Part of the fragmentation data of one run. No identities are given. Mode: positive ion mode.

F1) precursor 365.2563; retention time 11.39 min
Ion m/z	intensity
365.2552	100
348.0992	11
338.8267	14
325.3729	16
320.1077	16
294.3194	14
251.0613	16
231.2247	11
225.1037	11
212.2079	12
194.0361	13
193.0338	12
178.1365	15
178.0143	10
177.1250	12
157.0789	10
155.0706	17
144.0812	11
139.9633	10
137.9650	12
137.1311	13
134.0963	12
130.0849	13
127.9684	14
123.1118	12
105.0690	49
98.1056	12
96.0875	15

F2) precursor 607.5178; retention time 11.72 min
Ion m/z	intensity
305.2664	21
304.2631	100
122.0948	16
105.0682	10

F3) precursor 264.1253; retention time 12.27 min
Ion m/z	intensity
262.2161	40
262.1195	100
261.1295	52
241.1228	26
234.1107	27
233.1275	12
230.8596	14
226.0961	16
207.8249	14
200.8720	11
185.8709	14
167.0801	14
166.1305	12
161.1286	11
140.9959	13
140.9756	15
137.0789	13
136.0744	21
135.1152	12
131.0324	11
130.1195	12
129.9861	29
126.9655	15
124.1098	12
122.0938	41
107.0479	18
105.0680	33
100.9661	11

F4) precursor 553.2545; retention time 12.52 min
Ion m/z	intensity
553.2560	100
419.1856	4
353.2631	2
263.1266	4
177.1120	3
158.9646	2
134.0663	4
133.0637	7
121.0899	2
120.0874	19
119.0842	39

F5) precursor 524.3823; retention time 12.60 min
Ion m/z	intensity
481.2435	7
479.2515	28
461.2407	11
407.2126	8
405.2144	22
403.2141	8
389.1982	7
387.2003	12
385.2035	7
361.2437	12
360.7444	22
360.2435	44
359.7453	49
359.2450	100
358.7467	9
358.2460	20
357.7463	14
331.2844	9
314.2769	12
313.2730	52
243.0161	5
241.1269	6
241.0224	8
240.2388	6
240.1297	14
239.2363	59
109.0994	12
95.0836	8

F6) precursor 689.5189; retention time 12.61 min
Ion m/z	intensity
525.3834	7
524.8839	7
524.3835	11
479.2508	6
360.7440	7
360.2430	18
359.7456	17
359.2440	39
358.2443	6
357.7463	4
356.2740	8
355.2717	59
354.2692	100
353.2659	68
331.2844	6
313.2729	15
239.2363	14

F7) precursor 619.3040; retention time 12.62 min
Ion m/z	intensity
619.3059	100
611.8538	5
585.1393	13
575.3636	6
570.3476	5
539.1367	6
500.2820	5
463.1179	6
365.1535	5
353.2639	8
349.1837	5
328.9232	5
314.2755	5
302.8890	5
302.1824	7
301.9108	5
300.9093	7
293.1364	5
282.9044	6
221.2241	6
190.1178	5
177.1281	5
157.0296	5
144.0780	9
133.0852	15
132.9892	5
129.0883	6
119.0822	15

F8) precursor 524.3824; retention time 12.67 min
Ion m/z	intensity
506.1720	7
479.2477	9
477.1695	7
461.2437	15
457.1205	9
405.2133	14
387.2057	11
361.2390	9
360.7428	21
360.2440	36
359.7454	27
359.2432	100
358.2465	14
353.2642	30
331.2896	10
328.2090	7
327.2023	32
313.2741	31
313.1641	10
241.1282	8
239.2331	23
177.1127	10
141.1143	7
139.1485	9
129.9852	24
111.0779	8
109.0732	8
95.0839	7

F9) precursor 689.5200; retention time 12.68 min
Ion m/z	intensity
686.4456	8
685.4388	9
675.3847	8
653.5759	9
541.3151	15
525.3772	9
524.3862	9
512.0853	9
407.2425	13
361.2448	8
360.2448	13
359.7462	13
359.2418	27
357.7454	12
357.1486	10
355.2731	61
355.1805	8
355.0867	9
354.2702	100
353.2644	69
314.2784	13
313.2731	9
249.7931	8
239.2355	9
226.9512	32
158.9638	8
133.0848	16
119.0877	9

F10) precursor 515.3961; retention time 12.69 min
Ion m/z	intensity
513.2676	23
512.4117	21
475.1840	32
472.2101	32
472.1758	36
427.2522	24
425.2372	19
355.2539	21
353.2650	30
350.2612	30
329.2189	38
327.2985	23
327.2025	31
301.2053	24
295.2313	23
270.9818	24
269.1500	20
263.1207	22
262.1220	48
243.9416	22
226.9531	19
217.1004	19
215.2007	19
206.0804	28
205.1072	19
188.9669	20
185.0787	100
119.0840	22

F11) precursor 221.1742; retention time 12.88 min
Ion m/z	intensity
177.9538	15
160.9443	17
155.9758	22
149.1331	17
145.0989	20
141.9325	15
135.9322	26
131.0847	55
127.9735	26
124.9428	16
123.0868	18
121.9786	17
121.0644	22
116.9706	33
116.9436	15
115.9629	34
114.9464	62
113.9405	16
112.9297	17
110.1112	14
109.9670	81
107.0826	49
106.0734	18
105.0679	65
97.9393	20
97.0622	29
96.9377	53
95.0842	100

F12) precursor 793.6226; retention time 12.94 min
Ion m/z	intensity
755.3619	16
456.8281	19
441.2954	59
437.1988	23
408.3034	21
406.2974	28
386.8582	20
381.1246	16
380.7256	16
362.3039	49
309.9851	15
306.8925	40
301.2134	18
293.1698	15
283.2591	19
265.9639	16
250.1766	100
249.1751	18
226.9531	48
222.1764	44
221.1732	21
206.1494	20
198.9166	18
184.9540	19
164.1021	15
158.9667	24
133.0848	29
95.0311	16

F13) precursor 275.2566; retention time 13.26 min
Ion m/z	intensity
233.8801	17
220.0828	16
215.8648	24
202.0518	16
201.0436	33
200.0838	17
190.8964	18
186.0133	16
185.0877	15
183.1346	16
179.9889	17
161.9851	15
161.1165	18
161.0085	17
155.0608	36
149.0211	46
147.0255	17
145.9643	20
140.0655	18
137.1326	22
125.8710	23
121.0232	17
120.0806	15
105.0676	100
105.0326	15
103.0509	20
96.0778	26
95.0012	19

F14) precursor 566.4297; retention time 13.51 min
Ion m/z	intensity
564.3653	4
483.2198	6
390.7776	5
389.7744	9
389.2719	12
388.7749	26
388.3293	4
388.2759	36
387.7777	58
387.2767	100
386.7822	9
386.2760	6
371.2296	5
362.9256	10
267.2668	8
262.2068	4
255.1442	7
254.1447	18
241.0210	11
226.9512	40
215.1650	4
177.1111	6
158.9632	14
133.0860	11

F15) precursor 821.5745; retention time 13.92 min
Ion m/z	intensity
723.5033	6
722.4987	18
682.4747	7
681.4727	17
679.4582	5
142.1148	6
141.1123	100
120.0877	5
119.0839	57
112.0853	37
98.0691	5

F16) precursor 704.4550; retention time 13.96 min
Ion m/z	intensity
704.4578	100
683.4790	3
226.9514	2
121.0907	2
120.0874	15
119.0839	37

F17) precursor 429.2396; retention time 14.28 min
Ion m/z	intensity
427.3402	8
409.3699	4
341.2633	4
252.8775	5
227.9514	8
227.2019	5
226.9521	98
215.1845	5
197.9787	4
184.8889	9
177.9972	4
172.1291	4
163.9881	5
159.1172	4
158.9642	100
147.1152	5
135.1146	6
134.9978	4
129.9868	4
123.1177	4
105.0681	8
95.0805	5

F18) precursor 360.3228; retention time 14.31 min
Ion m/z	intensity
360.3250	80
358.3101	5
357.2635	13
357.1406	9
339.3580	6
339.2072	8
272.1042	6
262.8539	7
226.9530	50
198.0184	8
192.1801	7
190.9024	8
184.8852	7
182.9004	5
174.1281	6
158.9634	100
151.0957	13
147.1163	5
139.0006	8
129.1114	6
124.1188	10
122.0949	11
112.0850	7
107.9650	9
107.0846	6
103.0746	8
99.0045	10
95.0829	5

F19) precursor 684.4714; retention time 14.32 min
Ion m/z	intensity
684.4774	43
682.4941	23
681.9957	29
681.4951	60
675.9621	7
673.4799	8
672.9786	23
672.4067	7
671.4069	42
653.5681	13
549.3113	6
403.2620	6
353.2153	6
341.3394	7
336.2576	9
317.7045	6
265.1642	12
226.9515	19
221.1368	14
210.1167	9
188.1028	17
177.1114	33
166.0896	21
164.0078	7
133.0842	50
119.0837	100
117.0896	9
97.0984	6

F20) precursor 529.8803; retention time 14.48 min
Ion m/z	intensity
529.8768	30
527.9034	12
527.4012	15
522.3732	8
521.8699	30
521.3685	35
519.3884	31
518.8890	41
395.2257	21
392.7487	14
384.2323	20
327.2021	20
265.1668	9
254.1420	12
232.1290	13
226.9511	36
221.1371	31
210.1165	14
199.1250	10
188.1033	22
177.1121	62
166.0899	23
155.0976	13
144.0756	41
133.0843	100
117.0893	9
102.0649	9
97.0995	8

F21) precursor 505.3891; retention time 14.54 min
Ion m/z	intensity
503.4122	26
503.3583	30
502.4229	27
502.3795	47
501.3763	94
501.3056	20
499.8557	54
499.3560	35
496.8772	23
487.3333	51
469.3790	100
439.1523	31
388.8533	31
320.8643	81
267.9983	23
265.9626	57
252.8768	78
210.1157	29
197.9751	21
184.8898	20
178.1139	24
177.1122	30
166.0938	20
158.9637	39
144.0765	30
133.0842	40
129.9866	46
97.0989	23

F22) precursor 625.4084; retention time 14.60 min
Ion m/z	intensity
608.3953	8
607.3930	13
552.3361	7
551.3250	15
496.2649	10
495.2674	16
439.2018	10
355.0687	16
226.9500	8
133.0626	5
120.0884	9
119.0841	100
111.0416	4

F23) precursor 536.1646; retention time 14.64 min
Ion m/z	intensity
519.1385	7
504.1075	7
503.1061	17
417.0331	8
416.0360	15
415.0356	35
359.0280	12
341.0190	10
327.9669	6
326.9659	17
301.0608	7
300.0612	15
299.0611	58
297.0816	6
283.0492	11
282.0512	22
281.0509	100
265.9622	15
239.0941	7
226.9506	10
225.0420	7
223.0627	6
221.0841	8
167.0552	9
149.0438	39
148.0653	8
147.0638	39
129.9864	16

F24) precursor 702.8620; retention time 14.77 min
Ion m/z	intensity
699.4243	7
430.9117	17
371.1075	5
362.9275	30
359.8738	4
355.0637	5
320.8613	5
299.0645	5
294.9362	7
265.9590	8
227.9554	6
226.9518	100
223.0625	7
158.9632	27
133.0831	5
129.9862	18
120.0885	5
119.0840	29

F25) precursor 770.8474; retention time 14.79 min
Ion m/z	intensity
592.5046	6
591.4937	8
498.9024	6
495.8513	4
469.9297	6
430.9125	23
362.9263	25
294.9394	7
265.9643	11
243.9410	5
227.9555	7
226.9512	100
216.9205	5
197.9738	7
173.1332	4
161.0186	4
158.9636	22
153.1015	5
133.0853	5
129.9854	27
111.1141	6
108.0787	8
101.0689	4

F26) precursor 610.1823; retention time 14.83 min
Ion m/z	intensity
610.1833	8
577.1250	4
418.9956	5
415.0380	9
400.9852	8
357.0691	18
356.0696	32
355.0696	100
301.0603	4
300.0634	6
299.0623	16
285.0089	10
282.0512	4
281.0504	21
267.9982	4
266.9984	16
239.0946	15
222.0855	7
221.0841	27
149.0429	14
147.0645	9

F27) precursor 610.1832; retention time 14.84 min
Ion m/z	intensity
610.1827	7
489.0538	4
415.0352	10
400.9834	9
358.0638	5
357.0670	21
356.0704	31
355.0691	100
300.0603	5
299.0616	15
285.0091	11
281.0512	17
266.9982	17
239.0941	17
226.9508	7
222.0846	4
221.0833	24
149.0435	12
147.0648	17

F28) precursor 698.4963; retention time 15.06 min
Ion m/z	intensity
695.5698	8
694.5662	25
430.9133	13
385.2918	8
362.9250	22
311.2954	9
294.9397	5
265.9642	4
265.2541	9
247.2435	5
239.2382	5
227.2003	5
226.9515	100
164.0072	4
158.9634	17
135.0781	7
129.9866	6
120.0867	6
119.0842	35

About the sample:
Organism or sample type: Xenorhabdus
Acquired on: impact
Preparation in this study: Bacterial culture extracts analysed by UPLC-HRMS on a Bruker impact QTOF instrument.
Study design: UPLC-HRMS screen of 30 entomopathogenic bacterial strains of the genera Xenorhabdus and Photorhabdus. Culture extracts of each strain were measured alongside blanks and medium controls to compare their metabolite profiles.
Study: Xenorhabdus Photorhabdus GoetheUni
